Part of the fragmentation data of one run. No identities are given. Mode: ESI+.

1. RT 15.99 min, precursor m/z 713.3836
109.099 = 10
127.115 = 10
207.066 = 13
319.179 = 10
329.176 = 100
330.172 = 16
331.147 = 8
347.186 = 89
347.288 = 9
348.191 = 17

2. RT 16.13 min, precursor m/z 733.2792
329.187 = 7
355.105 = 8
531.133 = 32
531.191 = 27
532.145 = 11
549.149 = 24
655.268 = 9
715.273 = 22
716.282 = 14
733.282 = 100

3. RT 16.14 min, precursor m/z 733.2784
381.203 = 6
531.117 = 34
532.121 = 8
549.140 = 32
550.156 = 13
550.245 = 7
655.243 = 8
673.272 = 9
715.267 = 24
733.281 = 100

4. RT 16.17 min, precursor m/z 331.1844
69.071 = 25
189.053 = 100
203.071 = 33
207.064 = 46
215.070 = 17
221.079 = 19
229.085 = 34
231.101 = 15
231.138 = 21
313.174 = 28

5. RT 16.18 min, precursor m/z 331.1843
69.070 = 26
189.055 = 100
190.056 = 15
203.070 = 47
207.066 = 48
215.071 = 18
221.080 = 28
229.086 = 38
257.119 = 20
313.181 = 45

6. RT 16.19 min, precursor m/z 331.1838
69.071 = 20
189.055 = 100
201.054 = 18
203.069 = 46
207.065 = 47
221.082 = 21
229.084 = 37
247.096 = 15
257.118 = 18
313.178 = 42

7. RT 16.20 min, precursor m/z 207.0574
79.054 = 15
93.071 = 21
105.070 = 42
107.085 = 16
115.054 = 19
133.065 = 49
143.048 = 16
161.061 = 55
189.055 = 100
190.057 = 12

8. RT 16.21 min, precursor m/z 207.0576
79.055 = 15
93.069 = 21
105.070 = 56
107.086 = 13
115.055 = 15
133.064 = 42
143.049 = 16
161.060 = 61
189.055 = 100
190.058 = 10

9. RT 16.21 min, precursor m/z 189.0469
77.037 = 28
79.053 = 77
91.057 = 16
93.069 = 9
103.054 = 36
105.070 = 100
115.054 = 46
133.063 = 45
143.053 = 12
161.065 = 10

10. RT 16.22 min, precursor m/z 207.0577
77.038 = 7
79.055 = 13
93.071 = 16
105.070 = 53
115.054 = 18
133.064 = 43
143.049 = 16
161.060 = 60
189.055 = 100
190.057 = 12

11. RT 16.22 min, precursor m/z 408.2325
189.055 = 62
190.056 = 8
203.071 = 12
207.066 = 100
208.068 = 14
221.081 = 23
229.084 = 11
247.094 = 11
313.178 = 19
331.191 = 10

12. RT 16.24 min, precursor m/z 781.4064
189.056 = 3
207.066 = 100
208.071 = 11
219.063 = 6
221.081 = 8
247.097 = 5
275.126 = 3
313.184 = 3
331.192 = 70
332.192 = 16

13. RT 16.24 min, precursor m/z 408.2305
69.069 = 8
189.054 = 58
201.054 = 7
203.070 = 15
207.065 = 100
208.069 = 15
221.082 = 29
247.094 = 12
313.177 = 20
331.187 = 10

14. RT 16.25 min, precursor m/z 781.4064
189.053 = 3
207.065 = 100
208.071 = 11
219.065 = 4
221.083 = 7
235.096 = 4
247.098 = 4
313.179 = 4
331.191 = 77
332.194 = 16

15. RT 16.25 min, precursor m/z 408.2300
69.069 = 7
189.056 = 53
190.057 = 9
203.070 = 11
207.065 = 100
208.069 = 15
219.065 = 7
221.083 = 14
247.097 = 9
313.179 = 19

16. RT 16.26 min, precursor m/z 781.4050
207.066 = 100
208.069 = 11
219.064 = 3
221.080 = 7
235.100 = 3
247.099 = 3
275.128 = 4
313.179 = 3
331.190 = 72
332.194 = 13

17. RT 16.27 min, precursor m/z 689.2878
290.826 = 3
315.089 = 3
343.164 = 3
505.150 = 58
506.155 = 20
507.145 = 4
629.286 = 11
630.259 = 3
689.295 = 100

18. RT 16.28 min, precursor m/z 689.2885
272.128 = 3
505.148 = 55
505.332 = 4
505.656 = 3
506.159 = 19
629.278 = 7
629.371 = 3
630.283 = 7
630.357 = 3
689.293 = 100

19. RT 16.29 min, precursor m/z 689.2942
505.151 = 45
506.153 = 10
506.238 = 4
507.149 = 4
629.287 = 10
689.296 = 100

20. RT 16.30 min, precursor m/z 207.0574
79.054 = 11
93.069 = 15
105.070 = 47
106.072 = 6
115.054 = 18
133.065 = 45
143.050 = 12
161.060 = 51
189.054 = 100
190.057 = 9

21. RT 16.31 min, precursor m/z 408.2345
69.070 = 7
189.056 = 50
190.055 = 7
203.072 = 9
207.066 = 100
208.069 = 15
221.079 = 21
247.096 = 10
313.180 = 19
331.192 = 8

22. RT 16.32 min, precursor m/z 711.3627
109.102 = 18
207.070 = 15
273.111 = 31
291.119 = 15
292.122 = 10
311.163 = 18
329.172 = 100
330.185 = 13
347.183 = 68
348.207 = 14

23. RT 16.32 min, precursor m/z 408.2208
69.070 = 9
189.055 = 63
190.058 = 10
203.071 = 13
207.066 = 100
208.071 = 15
219.068 = 9
221.080 = 21
247.095 = 12
313.181 = 21

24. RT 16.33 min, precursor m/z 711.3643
207.066 = 22
221.086 = 12
273.109 = 12
291.123 = 15
311.162 = 19
329.174 = 100
330.175 = 19
347.184 = 66
348.187 = 24
694.377 = 12

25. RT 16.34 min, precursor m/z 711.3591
109.100 = 26
207.061 = 12
273.112 = 19
287.122 = 11
291.120 = 24
311.158 = 15
329.174 = 100
330.174 = 27
347.189 = 62
693.344 = 10

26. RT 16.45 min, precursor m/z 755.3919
207.064 = 48
208.067 = 14
313.180 = 78
314.180 = 18
329.176 = 100
331.193 = 52
347.185 = 69
659.352 = 27
660.367 = 16
677.390 = 16

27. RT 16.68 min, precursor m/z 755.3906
127.113 = 21
207.068 = 42
313.177 = 64
329.174 = 100
330.175 = 27
331.188 = 39
347.185 = 86
348.186 = 25
659.348 = 22
677.371 = 43

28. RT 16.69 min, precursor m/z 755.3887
207.064 = 56
313.182 = 62
329.175 = 100
331.191 = 60
332.191 = 21
347.190 = 70
348.190 = 29
659.373 = 15
677.365 = 29
678.378 = 21

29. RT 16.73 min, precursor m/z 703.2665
501.123 = 32
502.124 = 13
519.124 = 27
520.122 = 14
643.231 = 5
643.284 = 5
685.259 = 24
685.385 = 5
686.262 = 13
703.273 = 100

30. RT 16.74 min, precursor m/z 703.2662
501.123 = 37
501.228 = 5
502.126 = 15
519.132 = 26
520.129 = 13
625.273 = 5
643.283 = 5
685.267 = 20
686.264 = 6
703.274 = 100

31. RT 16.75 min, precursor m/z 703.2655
501.119 = 100
502.121 = 30
519.127 = 83
520.138 = 23
625.236 = 21
625.334 = 8
626.244 = 13
643.242 = 11
685.268 = 69
686.269 = 29

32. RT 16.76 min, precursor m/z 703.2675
501.119 = 35
502.120 = 9
519.130 = 26
520.137 = 10
625.266 = 4
643.244 = 6
685.261 = 22
686.261 = 10
687.259 = 4
703.273 = 100

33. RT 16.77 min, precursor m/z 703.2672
501.116 = 43
502.120 = 9
503.128 = 4
519.131 = 23
520.122 = 8
625.243 = 11
643.261 = 8
685.269 = 17
686.269 = 10
703.272 = 100

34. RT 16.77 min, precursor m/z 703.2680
501.119 = 34
502.123 = 14
519.135 = 22
519.231 = 5
520.140 = 6
625.244 = 6
643.251 = 7
685.267 = 20
686.263 = 14
703.273 = 100

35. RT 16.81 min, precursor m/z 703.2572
501.115 = 100
502.123 = 34
519.132 = 80
519.237 = 20
520.126 = 40
625.245 = 20
643.239 = 22
685.276 = 72
685.393 = 21
686.271 = 34

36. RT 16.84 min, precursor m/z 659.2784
331.192 = 4
475.137 = 49
476.147 = 14
477.142 = 4
532.247 = 3
599.272 = 10
600.262 = 4
600.365 = 4
659.283 = 100

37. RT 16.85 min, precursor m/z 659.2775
219.065 = 2
475.143 = 53
476.147 = 16
477.145 = 4
491.247 = 2
546.484 = 2
599.281 = 8
599.368 = 3
600.344 = 2
659.285 = 100

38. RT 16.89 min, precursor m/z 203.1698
67.054 = 41
81.069 = 60
93.069 = 84
95.086 = 100
105.070 = 50
107.084 = 73
109.101 = 92
121.102 = 51
123.115 = 62
135.118 = 42

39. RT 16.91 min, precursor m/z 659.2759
69.067 = 2
315.123 = 2
475.135 = 46
475.373 = 2
476.142 = 16
477.145 = 6
489.149 = 2
599.264 = 7
600.263 = 4
659.284 = 100

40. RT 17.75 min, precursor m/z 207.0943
67.055 = 58
69.070 = 38
79.055 = 27
81.069 = 63
93.070 = 88
95.086 = 100
107.085 = 77
109.101 = 91
121.101 = 42
135.115 = 35

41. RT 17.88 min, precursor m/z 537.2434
189.054 = 40
207.065 = 100
208.070 = 22
231.986 = 5
257.121 = 7
313.191 = 7
332.223 = 6
335.271 = 5
363.094 = 6
483.363 = 5

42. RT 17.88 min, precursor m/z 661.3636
207.067 = 100
208.071 = 13
221.096 = 10
313.188 = 14
331.195 = 30
332.206 = 9
475.138 = 20
476.139 = 8
600.272 = 7
659.281 = 9

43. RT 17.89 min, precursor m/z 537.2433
69.071 = 5
111.117 = 5
189.054 = 49
190.057 = 8
191.066 = 4
207.065 = 100
208.064 = 17
208.099 = 7
257.136 = 6
501.211 = 6

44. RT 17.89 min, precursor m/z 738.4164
203.070 = 9
207.066 = 100
208.071 = 17
219.082 = 9
221.082 = 17
313.181 = 23
313.254 = 13
331.192 = 79
332.196 = 32
537.246 = 11

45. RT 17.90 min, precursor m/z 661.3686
111.116 = 6
189.057 = 11
207.066 = 100
208.075 = 13
221.086 = 6
313.181 = 12
331.186 = 55
332.206 = 10
475.138 = 7
661.360 = 7

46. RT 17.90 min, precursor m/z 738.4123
189.061 = 6
207.066 = 100
208.071 = 19
221.081 = 10
257.113 = 6
313.182 = 24
329.176 = 6
331.191 = 74
332.195 = 15
537.247 = 11

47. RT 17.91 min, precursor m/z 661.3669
189.053 = 11
207.066 = 100
208.068 = 9
221.085 = 12
235.105 = 6
289.177 = 6
313.180 = 17
314.180 = 8
331.192 = 50
332.194 = 9

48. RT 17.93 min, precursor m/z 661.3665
111.116 = 7
189.053 = 9
207.066 = 100
208.070 = 11
209.075 = 4
221.079 = 11
229.083 = 4
313.187 = 13
331.189 = 31
332.196 = 9

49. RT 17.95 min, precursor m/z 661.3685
189.056 = 10
207.066 = 100
208.070 = 13
221.081 = 12
243.119 = 4
247.097 = 4
313.184 = 15
331.193 = 38
332.191 = 6
661.371 = 4

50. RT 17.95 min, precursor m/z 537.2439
69.070 = 3
109.102 = 3
189.056 = 37
190.059 = 5
191.069 = 4
207.065 = 100
208.073 = 11
229.086 = 3
257.117 = 4
501.229 = 2

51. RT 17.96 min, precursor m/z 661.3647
189.051 = 6
203.069 = 9
207.065 = 100
208.069 = 9
221.081 = 9
313.182 = 9
331.192 = 41
332.194 = 15
461.228 = 6
521.241 = 7

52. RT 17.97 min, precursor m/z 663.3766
109.101 = 17
203.074 = 9
207.065 = 100
208.071 = 14
313.179 = 11
331.191 = 34
332.192 = 13
461.241 = 14
521.262 = 23
645.393 = 10

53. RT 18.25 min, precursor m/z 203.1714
67.054 = 7
79.054 = 9
91.054 = 9
95.085 = 13
105.070 = 100
106.074 = 10
119.086 = 91
133.103 = 34
147.116 = 17
161.134 = 8

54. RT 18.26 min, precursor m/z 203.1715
91.056 = 5
93.071 = 7
95.086 = 11
105.070 = 100
106.072 = 9
119.086 = 87
120.089 = 6
133.102 = 35
147.116 = 14
161.132 = 7

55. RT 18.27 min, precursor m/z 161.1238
77.036 = 7
79.052 = 7
91.054 = 24
92.059 = 4
103.052 = 8
105.072 = 10
119.085 = 100
120.087 = 20
131.088 = 4

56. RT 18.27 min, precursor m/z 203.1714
79.053 = 7
95.085 = 11
105.070 = 100
106.072 = 9
119.085 = 87
120.088 = 11
133.101 = 32
145.100 = 6
147.118 = 12
161.131 = 6

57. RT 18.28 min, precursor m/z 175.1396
91.060 = 6
92.059 = 6
105.070 = 19
115.052 = 5
118.078 = 6
119.081 = 7
133.102 = 100
134.106 = 13
145.103 = 10
149.054 = 8

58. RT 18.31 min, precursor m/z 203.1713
79.054 = 6
91.054 = 7
95.086 = 11
105.070 = 100
106.074 = 7
119.085 = 98
120.088 = 8
133.101 = 33
145.100 = 6
147.117 = 13

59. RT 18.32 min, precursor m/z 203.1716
91.054 = 7
95.085 = 9
105.070 = 100
106.074 = 7
107.085 = 6
119.086 = 92
120.089 = 10
133.101 = 37
147.117 = 14
161.132 = 7

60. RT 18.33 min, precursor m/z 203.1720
79.054 = 7
95.086 = 11
105.070 = 100
106.074 = 9
109.101 = 6
119.086 = 92
120.089 = 7
133.101 = 40
147.118 = 12
161.132 = 6

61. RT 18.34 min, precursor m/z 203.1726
91.055 = 7
95.086 = 14
105.070 = 100
106.074 = 7
107.085 = 6
119.085 = 94
120.089 = 8
121.101 = 7
133.100 = 33
147.117 = 14

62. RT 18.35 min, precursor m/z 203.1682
91.055 = 7
95.087 = 8
105.070 = 100
106.072 = 9
119.086 = 97
120.088 = 11
133.102 = 35
145.101 = 6
147.117 = 12
161.134 = 6

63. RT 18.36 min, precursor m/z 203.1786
81.069 = 7
93.070 = 9
95.087 = 8
105.070 = 100
106.073 = 8
109.100 = 7
119.085 = 94
120.089 = 7
133.101 = 35
147.116 = 9

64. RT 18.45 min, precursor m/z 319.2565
81.069 = 44
93.069 = 53
95.086 = 38
97.102 = 54
107.087 = 56
109.102 = 23
121.101 = 75
135.119 = 45
149.133 = 100
163.149 = 49

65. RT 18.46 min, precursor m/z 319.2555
81.069 = 74
93.070 = 62
95.086 = 32
97.101 = 54
107.088 = 29
109.101 = 28
121.101 = 79
135.115 = 40
149.133 = 100
163.148 = 79

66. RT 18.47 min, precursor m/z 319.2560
81.069 = 57
93.069 = 58
95.085 = 46
97.104 = 35
107.085 = 58
109.101 = 34
121.102 = 82
135.117 = 43
149.133 = 100
163.149 = 62

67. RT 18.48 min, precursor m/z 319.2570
81.070 = 58
93.069 = 51
95.085 = 65
97.101 = 42
107.085 = 68
109.101 = 32
121.101 = 78
135.116 = 49
149.132 = 100
163.147 = 75

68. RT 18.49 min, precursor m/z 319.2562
81.068 = 37
93.070 = 48
95.085 = 23
97.102 = 29
107.085 = 46
109.101 = 26
121.100 = 48
135.116 = 29
149.131 = 100
163.149 = 55

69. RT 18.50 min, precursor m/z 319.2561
81.070 = 44
93.071 = 62
95.084 = 43
97.100 = 55
107.085 = 54
109.101 = 28
121.102 = 67
135.116 = 28
149.132 = 100
163.148 = 54

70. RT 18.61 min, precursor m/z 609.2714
608.470 = 5
609.274 = 100
609.415 = 14

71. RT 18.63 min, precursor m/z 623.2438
208.124 = 6
217.156 = 7
545.227 = 10
605.229 = 30
605.322 = 8
606.240 = 16
606.333 = 7
606.421 = 6
607.227 = 5
623.248 = 100

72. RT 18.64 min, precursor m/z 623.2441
213.120 = 5
545.210 = 11
605.240 = 32
606.232 = 12
623.250 = 100

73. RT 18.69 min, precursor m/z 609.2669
171.137 = 4
503.422 = 3
607.258 = 4
609.266 = 100

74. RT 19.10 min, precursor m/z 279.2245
67.054 = 67
68.058 = 8
79.053 = 16
81.070 = 100
93.069 = 17
95.086 = 90
96.088 = 10
107.085 = 8
109.103 = 34
123.117 = 31

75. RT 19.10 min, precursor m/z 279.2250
67.054 = 85
69.071 = 8
79.052 = 12
81.070 = 100
93.069 = 19
95.085 = 79
96.089 = 8
109.102 = 32
123.117 = 27
137.136 = 10

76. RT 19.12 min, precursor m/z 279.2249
67.053 = 68
69.070 = 13
81.070 = 100
93.068 = 13
95.085 = 93
96.088 = 12
107.087 = 13
109.101 = 65
123.117 = 27
131.086 = 13

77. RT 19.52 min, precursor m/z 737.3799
127.114 = 18
189.055 = 22
191.065 = 16
207.066 = 100
313.182 = 36
329.174 = 70
330.174 = 19
331.188 = 29
347.186 = 54
535.227 = 22

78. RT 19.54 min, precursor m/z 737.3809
189.053 = 26
207.066 = 100
313.182 = 28
327.156 = 27
329.175 = 91
330.178 = 20
331.191 = 26
347.187 = 56
535.233 = 44
536.229 = 23

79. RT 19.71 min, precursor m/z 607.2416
547.233 = 100
548.227 = 28
579.348 = 20

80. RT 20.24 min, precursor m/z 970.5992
261.215 = 5
333.245 = 11
335.260 = 8
558.416 = 6
611.465 = 100
612.464 = 31
613.462 = 14
773.511 = 11

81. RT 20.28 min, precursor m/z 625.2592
203.187 = 6
313.179 = 6
337.158 = 5
538.243 = 12
565.273 = 7
581.251 = 8
608.252 = 7
625.268 = 100

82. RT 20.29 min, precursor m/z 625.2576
521.289 = 4
536.243 = 4
538.258 = 5
539.261 = 4
565.241 = 7
566.243 = 3
607.259 = 4
608.267 = 11
609.260 = 4
625.264 = 100

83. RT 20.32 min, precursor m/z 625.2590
536.241 = 5
538.264 = 6
565.234 = 4
566.262 = 3
581.279 = 3
582.276 = 3
607.254 = 4
608.251 = 10
609.265 = 4
625.265 = 100

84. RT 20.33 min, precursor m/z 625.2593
536.241 = 2
537.232 = 2
538.272 = 6
565.251 = 6
567.252 = 3
581.275 = 3
607.253 = 3
608.254 = 9
609.270 = 3
625.261 = 100

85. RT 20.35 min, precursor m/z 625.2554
277.209 = 3
521.229 = 3
538.250 = 10
566.251 = 3
580.287 = 3
581.286 = 11
607.266 = 4
608.252 = 11
609.257 = 3
625.264 = 100

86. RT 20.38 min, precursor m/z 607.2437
207.076 = 4
607.251 = 100

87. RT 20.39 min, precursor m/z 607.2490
547.220 = 5
548.226 = 5
590.760 = 4
607.253 = 100

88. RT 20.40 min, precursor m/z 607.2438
297.213 = 3
547.243 = 11
607.253 = 100

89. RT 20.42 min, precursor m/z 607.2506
135.136 = 3
547.254 = 4
578.237 = 4
579.793 = 3
607.257 = 100

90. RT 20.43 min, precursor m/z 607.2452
161.150 = 4
207.072 = 3
485.953 = 3
547.222 = 4
547.265 = 4
607.252 = 100

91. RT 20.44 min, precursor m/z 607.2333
201.157 = 100
313.305 = 96
547.249 = 100
548.257 = 100

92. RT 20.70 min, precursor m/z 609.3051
531.240 = 9
532.244 = 7
549.244 = 5
559.234 = 6
591.261 = 100
592.256 = 43
593.262 = 11

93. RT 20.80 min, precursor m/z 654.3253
313.190 = 5
541.908 = 5
581.230 = 31
582.261 = 9
637.304 = 100
638.308 = 47
639.314 = 7

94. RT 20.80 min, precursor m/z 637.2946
205.087 = 6
261.168 = 5
393.091 = 7
525.191 = 12
526.200 = 5
581.235 = 100
581.590 = 5
582.242 = 23
583.238 = 6

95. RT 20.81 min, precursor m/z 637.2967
337.030 = 3
391.816 = 3
393.090 = 6
521.584 = 3
525.180 = 10
526.184 = 4
581.247 = 67
582.243 = 29
583.248 = 4
637.297 = 100

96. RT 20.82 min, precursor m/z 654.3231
145.105 = 4
509.419 = 3
581.242 = 15
581.306 = 11
582.240 = 8
637.307 = 100
638.309 = 42
638.463 = 6
639.305 = 8
639.424 = 4

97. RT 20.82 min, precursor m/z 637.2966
163.023 = 4
289.175 = 3
337.027 = 4
393.091 = 5
469.167 = 3
525.178 = 11
525.380 = 3
581.242 = 100
582.240 = 35
583.269 = 5

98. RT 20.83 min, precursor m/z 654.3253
527.177 = 2
581.237 = 18
582.245 = 8
637.304 = 100
637.498 = 4
638.305 = 31
639.307 = 4

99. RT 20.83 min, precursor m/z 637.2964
393.077 = 4
415.367 = 3
525.178 = 11
526.187 = 3
581.066 = 2
581.242 = 65
581.418 = 4
582.246 = 23
583.256 = 5
637.303 = 100

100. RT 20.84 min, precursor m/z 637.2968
393.091 = 3
525.181 = 6
526.190 = 2
581.246 = 70
581.445 = 4
581.513 = 2
582.242 = 26
583.239 = 4
583.318 = 4
637.305 = 100

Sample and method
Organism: Eremophila subteretifolia
Acquired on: micrOTOF-Q II
Material: leaf extract
Setting: southwestern temperate
Phylogenetic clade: h14
Data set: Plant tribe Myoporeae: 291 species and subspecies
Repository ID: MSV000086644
